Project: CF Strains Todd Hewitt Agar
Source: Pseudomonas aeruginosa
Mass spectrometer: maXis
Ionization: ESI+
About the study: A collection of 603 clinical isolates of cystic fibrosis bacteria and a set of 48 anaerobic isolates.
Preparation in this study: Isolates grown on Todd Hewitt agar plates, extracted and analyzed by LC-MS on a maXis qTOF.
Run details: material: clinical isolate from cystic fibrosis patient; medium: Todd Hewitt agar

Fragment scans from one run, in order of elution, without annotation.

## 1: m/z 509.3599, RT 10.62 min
<peakList>
<ion mz="95.089" rel_int="15"/>
<ion mz="150.064" rel_int="9"/>
<ion mz="181.086" rel_int="11"/>
<ion mz="191.829" rel_int="11"/>
<ion mz="192.141" rel_int="11"/>
<ion mz="199.119" rel_int="11"/>
<ion mz="215.243" rel_int="10"/>
<ion mz="256.260" rel_int="11"/>
<ion mz="283.266" rel_int="19"/>
<ion mz="355.310" rel_int="10"/>
<ion mz="384.367" rel_int="11"/>
<ion mz="397.231" rel_int="31"/>
<ion mz="399.225" rel_int="11"/>
<ion mz="456.421" rel_int="11"/>
<ion mz="469.332" rel_int="15"/>
<ion mz="506.470" rel_int="10"/>
<ion mz="507.331" rel_int="11"/>
<ion mz="509.360" rel_int="100"/>
</peakList>

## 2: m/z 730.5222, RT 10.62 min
<peakList>
<ion mz="233.225" rel_int="14"/>
<ion mz="263.206" rel_int="13"/>
<ion mz="268.086" rel_int="13"/>
<ion mz="321.095" rel_int="13"/>
<ion mz="384.773" rel_int="15"/>
<ion mz="498.276" rel_int="13"/>
<ion mz="503.401" rel_int="13"/>
<ion mz="581.399" rel_int="13"/>
<ion mz="589.369" rel_int="13"/>
<ion mz="618.390" rel_int="15"/>
<ion mz="619.393" rel_int="25"/>
<ion mz="670.772" rel_int="15"/>
<ion mz="685.449" rel_int="21"/>
<ion mz="686.439" rel_int="24"/>
<ion mz="727.469" rel_int="39"/>
<ion mz="728.504" rel_int="43"/>
<ion mz="728.622" rel_int="13"/>
<ion mz="730.526" rel_int="100"/>
</peakList>

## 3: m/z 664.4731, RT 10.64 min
<peakList>
<ion mz="147.057" rel_int="26"/>
<ion mz="165.159" rel_int="26"/>
<ion mz="211.205" rel_int="36"/>
<ion mz="223.246" rel_int="27"/>
<ion mz="396.227" rel_int="24"/>
<ion mz="441.224" rel_int="29"/>
<ion mz="441.248" rel_int="30"/>
<ion mz="495.261" rel_int="46"/>
<ion mz="508.360" rel_int="44"/>
<ion mz="510.556" rel_int="36"/>
<ion mz="551.329" rel_int="93"/>
<ion mz="552.332" rel_int="32"/>
<ion mz="604.453" rel_int="25"/>
<ion mz="607.388" rel_int="40"/>
<ion mz="608.398" rel_int="76"/>
<ion mz="661.458" rel_int="53"/>
<ion mz="661.490" rel_int="39"/>
<ion mz="664.475" rel_int="100"/>
</peakList>

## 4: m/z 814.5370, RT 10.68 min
<peakList>
<ion mz="175.131" rel_int="17"/>
<ion mz="177.119" rel_int="18"/>
<ion mz="200.121" rel_int="53"/>
<ion mz="204.123" rel_int="19"/>
<ion mz="214.153" rel_int="20"/>
<ion mz="216.142" rel_int="21"/>
<ion mz="229.138" rel_int="58"/>
<ion mz="243.161" rel_int="23"/>
<ion mz="316.155" rel_int="19"/>
<ion mz="332.178" rel_int="19"/>
<ion mz="416.210" rel_int="19"/>
<ion mz="465.334" rel_int="20"/>
<ion mz="469.314" rel_int="17"/>
<ion mz="594.392" rel_int="18"/>
<ion mz="727.489" rel_int="18"/>
<ion mz="812.049" rel_int="29"/>
<ion mz="812.555" rel_int="36"/>
<ion mz="814.533" rel_int="100"/>
</peakList>

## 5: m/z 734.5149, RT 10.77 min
<peakList>
<ion mz="120.967" rel_int="18"/>
<ion mz="132.097" rel_int="17"/>
<ion mz="157.132" rel_int="13"/>
<ion mz="164.007" rel_int="12"/>
<ion mz="215.161" rel_int="13"/>
<ion mz="287.279" rel_int="13"/>
<ion mz="404.236" rel_int="14"/>
<ion mz="415.222" rel_int="12"/>
<ion mz="492.329" rel_int="12"/>
<ion mz="562.371" rel_int="26"/>
<ion mz="575.516" rel_int="17"/>
<ion mz="597.483" rel_int="15"/>
<ion mz="674.492" rel_int="13"/>
<ion mz="731.510" rel_int="12"/>
<ion mz="731.553" rel_int="21"/>
<ion mz="731.623" rel_int="14"/>
<ion mz="732.580" rel_int="13"/>
<ion mz="734.515" rel_int="100"/>
</peakList>

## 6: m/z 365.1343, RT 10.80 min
<peakList>
<ion mz="153.104" rel_int="34"/>
<ion mz="162.049" rel_int="75"/>
<ion mz="162.997" rel_int="29"/>
<ion mz="172.160" rel_int="47"/>
<ion mz="183.188" rel_int="60"/>
<ion mz="184.187" rel_int="47"/>
<ion mz="184.891" rel_int="51"/>
<ion mz="217.882" rel_int="71"/>
<ion mz="285.292" rel_int="63"/>
<ion mz="291.738" rel_int="47"/>
<ion mz="305.161" rel_int="61"/>
<ion mz="309.119" rel_int="34"/>
<ion mz="309.969" rel_int="33"/>
<ion mz="320.202" rel_int="35"/>
<ion mz="324.333" rel_int="100"/>
<ion mz="338.345" rel_int="37"/>
<ion mz="363.325" rel_int="62"/>
<ion mz="365.129" rel_int="43"/>
</peakList>

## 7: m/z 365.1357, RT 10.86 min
<peakList>
<ion mz="162.049" rel_int="48"/>
<ion mz="181.078" rel_int="44"/>
<ion mz="183.187" rel_int="58"/>
<ion mz="186.911" rel_int="100"/>
<ion mz="189.140" rel_int="74"/>
<ion mz="251.093" rel_int="52"/>
<ion mz="259.155" rel_int="44"/>
<ion mz="259.260" rel_int="32"/>
<ion mz="318.312" rel_int="27"/>
<ion mz="324.334" rel_int="38"/>
<ion mz="335.312" rel_int="86"/>
<ion mz="365.132" rel_int="54"/>
</peakList>

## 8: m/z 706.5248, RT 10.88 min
<peakList>
<ion mz="117.090" rel_int="10"/>
<ion mz="262.142" rel_int="9"/>
<ion mz="264.118" rel_int="8"/>
<ion mz="306.133" rel_int="17"/>
<ion mz="324.141" rel_int="8"/>
<ion mz="326.171" rel_int="12"/>
<ion mz="352.136" rel_int="13"/>
<ion mz="370.146" rel_int="18"/>
<ion mz="428.246" rel_int="10"/>
<ion mz="438.280" rel_int="16"/>
<ion mz="464.262" rel_int="11"/>
<ion mz="482.276" rel_int="41"/>
<ion mz="483.278" rel_int="11"/>
<ion mz="594.397" rel_int="34"/>
<ion mz="595.405" rel_int="16"/>
<ion mz="702.510" rel_int="18"/>
<ion mz="703.511" rel_int="12"/>
<ion mz="706.527" rel_int="100"/>
</peakList>

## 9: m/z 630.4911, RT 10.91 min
<peakList>
<ion mz="144.076" rel_int="19"/>
<ion mz="169.050" rel_int="60"/>
<ion mz="179.040" rel_int="21"/>
<ion mz="195.061" rel_int="23"/>
<ion mz="197.082" rel_int="30"/>
<ion mz="221.042" rel_int="66"/>
<ion mz="222.044" rel_int="21"/>
<ion mz="239.054" rel_int="24"/>
<ion mz="241.069" rel_int="100"/>
<ion mz="242.072" rel_int="27"/>
<ion mz="295.114" rel_int="23"/>
<ion mz="356.702" rel_int="21"/>
<ion mz="521.311" rel_int="71"/>
<ion mz="522.317" rel_int="18"/>
<ion mz="523.315" rel_int="25"/>
<ion mz="574.464" rel_int="17"/>
<ion mz="577.365" rel_int="18"/>
<ion mz="628.583" rel_int="17"/>
</peakList>

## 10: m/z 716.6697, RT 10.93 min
<peakList>
<ion mz="121.148" rel_int="14"/>
<ion mz="135.145" rel_int="17"/>
<ion mz="211.135" rel_int="20"/>
<ion mz="278.215" rel_int="14"/>
<ion mz="279.216" rel_int="20"/>
<ion mz="335.290" rel_int="45"/>
<ion mz="337.201" rel_int="13"/>
<ion mz="337.267" rel_int="20"/>
<ion mz="391.366" rel_int="25"/>
<ion mz="497.381" rel_int="18"/>
<ion mz="575.629" rel_int="94"/>
<ion mz="576.631" rel_int="42"/>
<ion mz="577.644" rel_int="24"/>
<ion mz="712.696" rel_int="13"/>
<ion mz="713.183" rel_int="17"/>
<ion mz="713.651" rel_int="17"/>
<ion mz="714.702" rel_int="15"/>
<ion mz="716.671" rel_int="100"/>
</peakList>

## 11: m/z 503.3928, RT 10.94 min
<peakList>
<ion mz="107.987" rel_int="19"/>
<ion mz="109.133" rel_int="17"/>
<ion mz="118.119" rel_int="20"/>
<ion mz="139.083" rel_int="19"/>
<ion mz="139.104" rel_int="14"/>
<ion mz="225.152" rel_int="13"/>
<ion mz="303.216" rel_int="15"/>
<ion mz="338.012" rel_int="15"/>
<ion mz="339.135" rel_int="15"/>
<ion mz="369.249" rel_int="15"/>
<ion mz="393.348" rel_int="17"/>
<ion mz="457.379" rel_int="30"/>
<ion mz="457.468" rel_int="16"/>
<ion mz="458.391" rel_int="17"/>
<ion mz="478.432" rel_int="14"/>
<ion mz="501.441" rel_int="23"/>
<ion mz="501.530" rel_int="21"/>
<ion mz="503.392" rel_int="100"/>
</peakList>

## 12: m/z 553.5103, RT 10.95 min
<peakList>
<ion mz="263.257" rel_int="8"/>
<ion mz="313.249" rel_int="100"/>
<ion mz="314.251" rel_int="25"/>
<ion mz="550.744" rel_int="22"/>
<ion mz="551.477" rel_int="4"/>
<ion mz="551.752" rel_int="17"/>
<ion mz="553.508" rel_int="39"/>
</peakList>
